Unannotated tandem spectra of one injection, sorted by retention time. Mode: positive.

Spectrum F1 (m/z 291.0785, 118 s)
115.007,9
133.013,9
158.897,6
165.053,7
167.126,7
195.061,11
198.142,13
210.052,10
212.790,5
221.064,10
227.198,9
229.980,9
231.089,7
239.077,14
243.144,6
250.970,8
258.179,7
278.091,8
289.090,79
291.078,100

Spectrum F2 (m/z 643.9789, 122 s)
165.014,36
167.925,31
172.120,31
316.936,58
332.958,37
351.956,34
362.954,34
373.104,34
383.062,34
446.047,37
472.196,58
509.964,40
513.892,54
522.843,34
544.504,52
562.848,33
593.217,33
602.039,36
630.486,48
640.994,100
641.518,54
642.001,40

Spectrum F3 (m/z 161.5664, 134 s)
113.034,9
119.002,13
120.997,10
124.986,8
126.044,50
135.051,17
139.053,100
145.015,30
148.057,31

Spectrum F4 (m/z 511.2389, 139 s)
85.029,8
174.063,7
188.224,7
314.888,14
325.938,6
331.181,7
337.127,9
339.219,6
342.932,6
350.173,7
352.199,6
357.018,8
367.025,6
389.113,9
403.011,11
416.821,10
418.972,7
425.944,10
464.253,8
473.192,8
509.167,53
511.234,100

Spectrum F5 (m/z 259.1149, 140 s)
128.106,4
131.000,19
137.061,6
149.009,5
166.979,4
168.976,4
173.068,6
175.028,3
197.095,7
202.997,5
214.059,5
223.057,4
224.052,4
235.929,4
253.062,5
259.115,100

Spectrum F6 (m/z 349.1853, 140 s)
84.955,6
120.980,7
142.045,6
217.107,6
222.997,5
227.214,9
268.022,7
268.047,7
283.069,10
289.183,7
289.983,5
291.139,12
299.033,6
301.206,4
313.080,7
318.703,8
347.173,5
349.187,100

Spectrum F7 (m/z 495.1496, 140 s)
121.062,8
156.073,7
230.089,9
244.907,5
253.081,6
281.991,9
285.143,7
297.830,6
304.096,7
332.872,6
345.192,7
375.193,13
376.208,6
391.042,6
401.019,7
409.014,9
420.088,10
435.930,9
453.012,6
457.849,9
479.242,11
495.148,100

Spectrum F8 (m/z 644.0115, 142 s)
195.144,10
233.063,7
234.109,7
263.098,8
329.960,9
334.044,7
364.283,9
449.964,7
455.032,6
463.965,6
491.203,8
520.073,8
525.889,8
545.702,10
565.536,7
570.027,7
582.018,8
582.776,7
627.013,7
640.999,23
641.510,7
644.013,100

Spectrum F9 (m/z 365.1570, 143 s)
178.131,1
189.046,1
202.984,1
228.011,1
230.935,1
236.063,1
250.093,1
253.084,2
279.091,1
284.130,1
296.019,1
305.160,4
306.164,2
307.143,1
320.115,1
321.117,2
323.162,2
356.211,1
356.842,1
362.862,2
363.162,43
365.158,100

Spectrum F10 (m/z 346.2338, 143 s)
89.059,49
90.061,4
107.069,2
133.086,41
134.089,4
177.111,20
178.117,1
195.122,2
221.137,4
222.142,1
239.145,3
283.175,4
327.201,100
328.204,31
329.207,6
344.227,5

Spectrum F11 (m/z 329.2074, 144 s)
89.059,86
90.063,5
107.070,4
133.085,100
134.090,5
151.095,2
175.098,1
177.112,34
178.116,5
195.121,2
221.141,5
222.141,1
239.149,7
240.152,1
283.175,7
327.201,79
329.212,5

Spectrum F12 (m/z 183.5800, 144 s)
88.991,10
113.965,8
117.038,12
125.093,11
126.041,20
127.967,8
139.051,60
140.919,10
141.958,16
145.014,8
148.057,32
156.983,11
159.970,17
160.973,8
161.043,11
161.065,100
162.064,11
163.029,24
170.945,8
177.041,7
180.938,7
181.037,7

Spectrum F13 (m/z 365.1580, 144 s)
305.158,8
306.161,1
363.162,100
365.159,19

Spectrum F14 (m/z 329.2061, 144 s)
89.059,92
90.063,5
107.071,5
131.071,1
133.086,100
134.089,11
135.091,2
175.094,3
177.111,43
178.116,7
179.116,2
189.002,1
196.120,1
221.138,7
222.142,2
239.148,9
240.152,1
283.174,9
284.180,1
310.191,1
327.201,94
329.209,5

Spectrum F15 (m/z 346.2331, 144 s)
87.043,2
89.059,42
90.063,3
107.072,1
133.086,48
134.088,6
177.111,17
178.116,2
183.079,2
195.121,2
221.141,5
239.149,3
283.176,3
284.178,2
309.192,2
327.201,100
328.205,29
329.209,4
344.226,5

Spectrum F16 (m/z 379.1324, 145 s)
189.024,1
244.876,1
249.069,1
251.081,1
261.126,1
277.097,4
319.136,18
320.137,2
321.125,3
377.142,100
379.132,36

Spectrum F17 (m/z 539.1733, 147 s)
113.059,10
140.117,8
231.085,10
242.949,6
263.089,7
283.115,6
304.023,8
345.948,9
346.116,7
387.021,8
419.191,7
419.222,17
420.227,6
437.181,8
438.237,8
446.078,7
492.923,8
501.692,9
522.246,6
523.146,6
536.237,8
539.176,100

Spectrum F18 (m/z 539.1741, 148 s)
149.134,6
151.032,4
153.039,5
206.964,5
230.101,5
239.066,7
268.979,4
280.851,4
281.108,6
290.916,5
310.133,5
366.032,5
380.039,5
406.248,4
419.232,7
430.002,4
442.498,5
445.513,5
458.980,7
498.138,4
501.063,4
539.177,100

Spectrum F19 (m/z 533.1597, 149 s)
154.047,6
183.095,7
197.051,7
219.022,8
250.972,6
284.152,6
333.989,6
348.968,8
396.258,7
437.236,100
438.241,24
444.245,6
444.890,6
445.465,9
449.203,6
455.219,9
468.775,6
477.150,6
483.571,7
505.870,6
531.234,6
533.158,36

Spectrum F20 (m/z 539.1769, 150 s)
116.995,9
123.027,8
179.083,9
181.035,8
280.105,8
293.089,12
299.143,7
347.171,7
361.882,7
393.201,7
400.862,7
419.232,9
424.237,8
435.906,8
439.251,12
469.106,8
471.128,7
471.797,12
504.322,7
509.972,8
537.220,13
539.173,100

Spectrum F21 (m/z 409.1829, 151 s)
160.964,1
196.781,1
204.953,1
206.995,1
207.055,1
214.080,1
223.023,1
231.095,1
232.942,1
247.081,1
267.118,1
291.053,1
302.070,1
305.153,1
315.067,1
323.181,1
339.221,1
357.007,1
407.092,2
407.143,1
407.189,14
409.182,100

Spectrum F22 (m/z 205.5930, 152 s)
118.998,9
126.044,12
130.946,4
131.972,6
139.050,21
145.016,10
148.057,14
152.058,5
160.057,5
161.064,57
162.068,14
163.026,29
178.080,4
181.037,11
181.949,4
183.079,100
185.031,12
185.077,5
187.024,5
189.046,24

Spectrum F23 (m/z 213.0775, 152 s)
84.959,7
89.061,17
100.970,11
129.099,8
131.905,8
134.025,9
136.006,9
139.050,13
139.071,6
145.002,10
146.975,7
147.038,30
149.931,9
167.105,6
171.100,11
179.003,6
189.034,6
190.060,12
195.126,8
197.096,7
206.017,13
213.077,100

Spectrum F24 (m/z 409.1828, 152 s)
349.183,10
350.185,1
407.098,1
407.189,100
409.185,28

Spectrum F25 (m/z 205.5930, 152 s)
84.951,9
110.106,7
112.994,5
126.047,12
135.048,6
138.980,11
139.051,7
145.018,12
147.082,7
148.057,15
156.014,8
161.039,8
161.065,72
163.026,16
164.032,7
175.088,9
179.020,6
183.050,10
183.077,100
186.150,5
189.045,11
189.990,5

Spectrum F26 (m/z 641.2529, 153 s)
89.027,1
89.060,16
90.060,2
91.071,2
116.027,1
133.085,22
134.090,3
156.011,7
177.112,6
178.111,2
271.031,8
272.030,5
283.169,1
327.202,1
346.017,1
363.018,2
371.158,2
371.227,100
372.231,22
373.225,4
603.663,2
639.009,1

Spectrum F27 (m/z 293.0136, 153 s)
156.013,5
179.078,9
180.099,10
181.122,7
196.929,5
202.108,6
229.998,5
241.038,11
243.992,4
250.965,6
272.054,6
280.915,13
291.178,7
293.016,100

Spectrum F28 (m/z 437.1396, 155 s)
161.999,6
168.841,4
176.090,4
177.050,11
189.043,4
207.008,6
221.224,5
231.996,6
238.004,4
242.106,4
263.104,4
269.960,5
289.011,5
315.156,5
322.281,8
348.909,4
363.012,7
379.126,10
397.012,5
409.121,7
434.198,5
437.138,100

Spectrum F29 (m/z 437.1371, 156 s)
121.028,5
131.002,9
139.088,7
182.039,6
222.016,8
222.070,6
222.953,13
231.175,10
267.136,6
268.096,5
278.860,6
290.921,6
291.108,6
307.173,7
349.151,6
380.129,7
395.908,6
401.024,6
402.053,6
434.198,9
435.218,10
437.140,100

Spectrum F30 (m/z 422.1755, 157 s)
232.923,11
233.028,17
246.912,11
295.018,11
305.152,16
321.016,10
331.107,11
360.733,12
363.164,59
364.174,19
367.185,11
368.319,16
369.013,17
374.836,14
377.966,12
381.874,11
382.983,14
393.979,26
404.860,13
411.048,12
413.964,10
422.170,100

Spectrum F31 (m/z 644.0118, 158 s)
225.762,19
243.058,24
323.120,31
335.136,18
379.709,28
388.025,17
389.971,21
414.914,17
422.229,16
429.196,17
432.020,17
462.531,16
480.867,17
481.268,43
496.142,27
640.267,20
640.315,32
640.981,22
641.065,20
641.259,86
641.539,16
644.010,100

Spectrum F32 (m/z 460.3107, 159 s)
86.095,7
87.041,4
89.058,11
132.076,5
149.015,8
177.006,5
177.112,16
182.943,5
199.995,5
250.043,5
262.059,5
263.133,5
342.236,6
367.021,6
371.228,5
394.203,5
412.025,6
415.179,6
415.255,81
416.251,7
419.101,6
460.311,100

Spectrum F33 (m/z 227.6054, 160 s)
89.942,9
117.037,10
129.949,8
139.051,10
143.000,28
145.015,26
161.062,55
162.071,11
163.028,67
164.029,12
181.039,18
183.079,67
185.073,8
189.044,39
190.046,17
195.050,10
196.086,16
205.088,100
206.092,9
207.054,65
215.060,11
223.048,9

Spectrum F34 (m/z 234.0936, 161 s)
126.044,2
130.043,3
133.016,2
139.052,5
146.042,4
147.042,2
159.049,7
161.064,22
163.026,5
168.058,5
173.994,2
174.071,2
174.977,2
183.079,15
189.037,3
196.082,4
203.075,6
205.094,12
208.088,2
212.080,5
213.072,3
234.094,100

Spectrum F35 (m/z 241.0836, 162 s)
86.093,7
103.038,12
112.035,9
139.054,15
151.024,9
159.050,7
161.064,24
168.055,38
173.973,7
181.060,20
181.124,9
183.080,10
189.039,7
190.067,13
203.073,13
204.072,7
212.078,15
221.073,9
222.139,8
227.930,7
233.062,6
241.082,100

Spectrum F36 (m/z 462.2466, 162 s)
87.042,9
103.038,100
103.074,8
119.069,5
121.084,5
131.069,10
133.089,6
147.065,29
147.101,7
191.091,27
235.117,28
279.141,6
323.170,7
349.184,24
397.208,21
407.188,71
408.192,7
443.211,65
444.211,10
445.225,5
460.238,63
462.243,7

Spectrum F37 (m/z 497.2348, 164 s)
165.058,3
207.042,3
208.853,3
226.063,3
244.128,5
263.980,3
305.027,3
305.161,3
322.002,3
360.049,4
376.724,5
392.053,4
399.047,3
426.998,3
434.408,3
449.105,3
449.920,3
458.526,3
495.136,5
495.249,24
495.296,4
497.234,100

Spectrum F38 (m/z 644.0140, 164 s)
121.098,7
133.088,7
207.051,7
312.039,8
331.014,9
421.940,9
432.091,7
479.979,7
493.680,9
517.970,7
534.176,9
544.564,9
558.984,9
562.012,10
564.314,11
564.380,11
569.301,11
619.991,7
640.997,21
641.505,15
641.535,12
644.009,100

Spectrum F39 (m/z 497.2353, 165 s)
85.025,1
143.165,1
149.040,1
167.076,1
181.093,1
184.942,1
198.070,1
223.053,1
225.004,1
244.100,1
248.099,1
277.120,1
282.976,1
326.016,1
331.913,1
394.320,1
478.274,1
486.236,1
495.140,1
495.236,17
495.282,2
497.234,100

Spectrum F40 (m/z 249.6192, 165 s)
89.058,13
139.049,7
148.058,19
161.066,16
163.025,23
174.072,9
181.037,9
183.078,28
189.044,29
193.062,5
196.088,8
196.145,6
205.032,5
205.091,37
206.097,6
207.054,60
208.059,7
218.098,7
225.071,12
227.105,100
228.108,8
233.068,41

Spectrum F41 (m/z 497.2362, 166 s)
437.237,13
438.238,4
495.241,100
497.235,22

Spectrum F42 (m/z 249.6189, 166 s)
126.044,7
139.053,29
143.003,10
145.016,19
152.061,7
161.068,17
163.030,40
174.075,19
176.067,7
177.049,7
181.041,19
183.077,39
189.046,20
205.090,47
207.054,62
218.097,18
220.958,7
221.077,7
225.066,17
227.104,100
231.059,7
233.068,45

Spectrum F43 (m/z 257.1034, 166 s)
134.094,11
152.065,12
155.048,18
160.044,13
161.060,18
166.026,12
168.053,12
174.071,16
179.000,12
190.058,13
194.996,11
203.072,37
205.013,20
205.091,44
212.078,11
225.101,13
226.278,11
227.101,18
228.107,11
247.102,15
251.080,23
257.105,100

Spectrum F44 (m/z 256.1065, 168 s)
96.079,7
121.063,8
145.013,8
148.054,10
152.060,13
155.045,6
161.068,11
174.070,6
177.045,7
181.069,7
183.082,7
190.068,8
205.072,15
205.094,14
207.049,14
209.117,7
210.948,7
223.049,7
227.110,17
231.917,6
232.926,6
256.106,100

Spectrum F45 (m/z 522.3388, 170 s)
87.044,3
89.059,40
90.063,2
131.070,2
133.085,48
134.088,4
177.111,21
178.115,2
221.138,8
265.164,4
283.179,1
309.192,2
353.217,2
371.230,1
397.241,1
415.250,2
459.280,3
503.306,100
504.309,22
505.310,5
520.333,88
522.338,4

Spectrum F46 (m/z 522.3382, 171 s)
87.043,3
89.059,41
90.062,2
131.070,2
133.086,43
134.089,3
175.095,2
177.112,21
178.115,2
221.138,6
265.162,4
271.133,2
283.175,2
309.193,3
397.241,2
415.255,2
459.281,2
503.306,100
504.310,23
505.312,6
520.332,89
522.341,4

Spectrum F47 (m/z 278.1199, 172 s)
126.042,5
130.053,7
139.052,11
146.040,8
152.061,5
155.044,14
156.051,7
161.067,8
163.029,13
168.054,15
182.058,4
183.079,10
196.088,5
203.076,11
205.090,12
207.055,7
221.982,6
225.093,5
227.104,6
240.100,5
249.117,14
278.121,100

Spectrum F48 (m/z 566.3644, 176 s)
87.043,3
89.059,34
131.070,2
133.085,34
134.089,2
175.095,2
177.112,15
178.115,1
221.138,4
265.164,2
283.177,1
309.191,3
353.218,2
397.245,1
415.261,1
459.281,1
503.307,2
547.333,70
548.336,17
549.340,4
564.359,100
566.365,5

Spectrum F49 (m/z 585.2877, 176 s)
99.044,1
123.004,1
129.053,1
131.002,1
203.082,1
228.188,1
238.041,1
267.048,1
282.927,1
306.891,1
393.002,1
410.127,1
417.029,1
501.943,1
525.281,2
526.290,2
527.054,1
539.268,1
558.013,2
581.360,1
583.293,22
585.288,100

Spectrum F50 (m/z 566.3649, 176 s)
87.043,4
89.059,34
131.069,1
133.086,33
134.089,2
175.095,1
177.112,17
178.115,1
221.139,5
265.165,2
327.199,2
353.217,2
397.245,1
459.277,1
547.332,69
548.336,19
549.335,4
564.359,100
566.365,5

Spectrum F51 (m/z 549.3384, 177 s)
87.043,9
89.059,78
90.062,4
107.070,3
131.069,4
133.085,100
134.087,4
175.097,7
177.112,51
178.115,5
219.120,3
221.138,18
265.164,11
283.178,4
309.191,5
327.199,3
353.218,7
397.245,3
459.280,4
503.306,6
547.332,96
549.340,5

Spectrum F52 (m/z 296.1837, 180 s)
80.054,23
89.058,100
102.068,25
107.068,9
111.072,5
120.077,5
124.078,8
133.085,100
137.076,5
142.096,8
146.092,21
149.009,4
151.094,7
155.098,24
163.122,4
164.101,4
168.116,5
175.096,4
177.111,35
199.125,13
235.069,4
283.177,4

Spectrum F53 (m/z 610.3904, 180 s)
87.043,2
89.059,26
133.085,25
134.088,3
175.098,1
177.112,11
178.115,1
221.138,4
265.164,2
309.189,1
397.244,2
503.307,1
547.331,1
591.357,48
592.364,12
593.365,3
608.385,100
610.390,6

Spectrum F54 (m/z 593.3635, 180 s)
87.043,4
89.059,56
90.062,3
131.069,5
133.085,75
134.089,4
175.096,5
177.112,42
178.114,4
221.138,17
265.165,9
283.174,3
309.191,7
327.203,4
353.214,4
371.226,4
397.242,3
485.298,3
503.305,3
547.332,5
591.358,100
593.363,6

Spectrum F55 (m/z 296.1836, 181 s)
80.054,54
89.058,66
90.062,10
102.068,22
111.072,12
124.082,7
131.064,6
133.084,100
134.086,7
146.093,16
151.005,5
155.098,54
164.107,10
175.096,5
177.112,42
199.125,16
221.140,5
223.144,6
257.043,6
257.890,4
275.255,6
282.959,4

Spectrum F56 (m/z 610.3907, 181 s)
87.043,3
89.059,25
90.063,2
131.071,1
133.085,26
134.090,2
175.099,2
177.111,13
178.113,1
221.138,2
265.166,1
283.174,1
309.187,1
327.206,1
353.217,1
397.243,1
591.359,46
592.362,15
593.361,4
608.385,100
610.392,5

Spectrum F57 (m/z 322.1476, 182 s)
89.060,11
107.069,9
136.080,6
146.041,13
155.047,10
159.051,6
160.055,10
168.053,8
170.115,6
188.079,6
189.049,9
199.169,7
205.091,6
207.052,6
225.093,8
227.104,9
233.067,7
235.093,7
265.092,6
269.119,6
276.185,6
322.147,100

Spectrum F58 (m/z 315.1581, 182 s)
89.058,10
111.070,3
133.086,4
139.051,4
140.028,4
144.074,3
161.059,3
163.024,4
174.074,3
181.039,7
188.086,3
189.044,5
205.077,5
207.057,6
211.111,3
235.131,4
251.080,5
277.092,11
293.142,6
296.187,3
307.174,3
315.156,100

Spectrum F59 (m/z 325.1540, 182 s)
87.040,6
136.076,14
155.018,7
160.046,8
171.081,7
193.117,10
194.129,13
223.138,9
229.029,10
229.947,9
240.029,7
251.130,7
258.974,6
260.122,10
265.086,12
284.101,9
301.130,6
306.168,8
323.145,17
323.201,11
323.366,7
325.151,100

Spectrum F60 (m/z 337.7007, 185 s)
89.061,100
126.049,17
133.085,76
139.056,20
144.077,20
161.068,27
163.027,33
166.090,54
177.113,36
188.102,50
189.042,24
207.054,57
225.063,23
233.073,30
237.059,19
240.115,23
251.079,80
277.094,52
293.144,17
315.157,40
315.662,24
329.187,46

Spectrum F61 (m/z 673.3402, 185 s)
209.121,2
261.066,1
352.759,2
376.826,1
384.109,2
410.213,2
441.152,1
484.047,1
536.445,2
537.236,2
571.148,1
580.511,1
612.315,1
613.346,14
614.338,7
625.123,2
627.552,2
665.539,2
670.887,2
671.346,94
671.579,2
673.343,100

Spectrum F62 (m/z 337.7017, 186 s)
89.058,100
103.039,42
124.084,14
133.085,59
144.077,57
151.063,14
166.090,63
173.081,31
177.111,28
188.104,76
207.053,35
210.114,29
217.110,20
218.100,20
227.106,17
251.081,29
254.143,14
277.093,14
313.096,15
315.150,17
321.116,17
329.195,43

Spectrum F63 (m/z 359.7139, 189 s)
89.059,100
133.084,48
144.077,41
166.090,29
177.115,42
181.047,9
188.103,49
207.052,11
210.122,16
218.099,26
221.135,9
232.129,20
233.071,11
251.082,14
254.142,13
277.097,22
283.173,15
307.172,10
321.117,11
337.171,16
351.198,31
352.205,14

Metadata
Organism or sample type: Homo sapiens
MS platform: maXis impact HD
Material: stool (fecal swab)
Method: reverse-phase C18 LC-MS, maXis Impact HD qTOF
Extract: 90% ethanol-water
Dataset: American Gut Phase 1 - Metabolomics
Keywords: human, stool, fecal, metabolome
